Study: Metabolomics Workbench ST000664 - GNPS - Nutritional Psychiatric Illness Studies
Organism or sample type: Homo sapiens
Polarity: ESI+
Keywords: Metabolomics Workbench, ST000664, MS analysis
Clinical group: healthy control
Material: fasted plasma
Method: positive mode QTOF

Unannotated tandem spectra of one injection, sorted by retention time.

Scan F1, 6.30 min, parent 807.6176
86.098 | 3
125.000 | 6
184.074 | 100
185.077 | 36
804.982 | 13

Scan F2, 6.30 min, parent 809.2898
125.000 | 3
184.074 | 100
185.077 | 20
186.078 | 7
807.580 | 4

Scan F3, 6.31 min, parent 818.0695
184.075 | 34
747.464 | 3
757.154 | 4
758.561 | 6
759.571 | 100
760.574 | 19
769.478 | 3
783.556 | 3
783.591 | 5
784.569 | 5
785.595 | 4
804.553 | 4
805.558 | 5
806.552 | 5
806.580 | 8
807.556 | 5
807.578 | 7
809.586 | 5

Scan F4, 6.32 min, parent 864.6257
184.074 | 11
806.572 | 100
864.624 | 18

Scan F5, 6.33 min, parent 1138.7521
184.076 | 3
563.219 | 2
619.289 | 5
675.353 | 4
703.562 | 2
718.609 | 2
729.288 | 9
731.417 | 7
758.575 | 12
759.574 | 20
760.580 | 11
761.593 | 3
782.553 | 2
785.365 | 5
787.488 | 3
841.418 | 5
897.483 | 3
1138.762 | 100

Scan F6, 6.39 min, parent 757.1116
124.999 | 4
184.073 | 100
185.076 | 10
478.350 | 2
696.482 | 3
732.573 | 5
755.537 | 4

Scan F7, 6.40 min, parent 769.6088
184.073 | 10
579.535 | 11
580.540 | 100
597.486 | 4
721.477 | 7
752.555 | 7
758.571 | 36
759.575 | 6
760.579 | 3
761.585 | 3

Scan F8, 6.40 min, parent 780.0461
184.074 | 50
185.077 | 6
575.508 | 2
597.485 | 10
721.480 | 11
758.571 | 72
759.575 | 100
760.578 | 46

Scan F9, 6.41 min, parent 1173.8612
184.074 | 25
758.569 | 92
759.570 | 29
760.572 | 5
780.554 | 44
781.556 | 33
782.570 | 100
783.574 | 49
784.577 | 7
804.569 | 8
805.561 | 12
806.564 | 32
807.568 | 16
808.584 | 29
809.585 | 6
830.565 | 25
831.562 | 9
831.599 | 7

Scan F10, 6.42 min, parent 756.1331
125.000 | 3
184.074 | 100
185.077 | 3
732.537 | 2
753.189 | 5
754.127 | 2
754.165 | 2

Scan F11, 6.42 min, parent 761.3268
86.097 | 2
125.000 | 3
184.074 | 100
185.077 | 39
186.078 | 27
187.081 | 3
759.147 | 3

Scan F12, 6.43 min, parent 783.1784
86.097 | 3
125.000 | 5
184.073 | 100
185.076 | 16
781.057 | 4
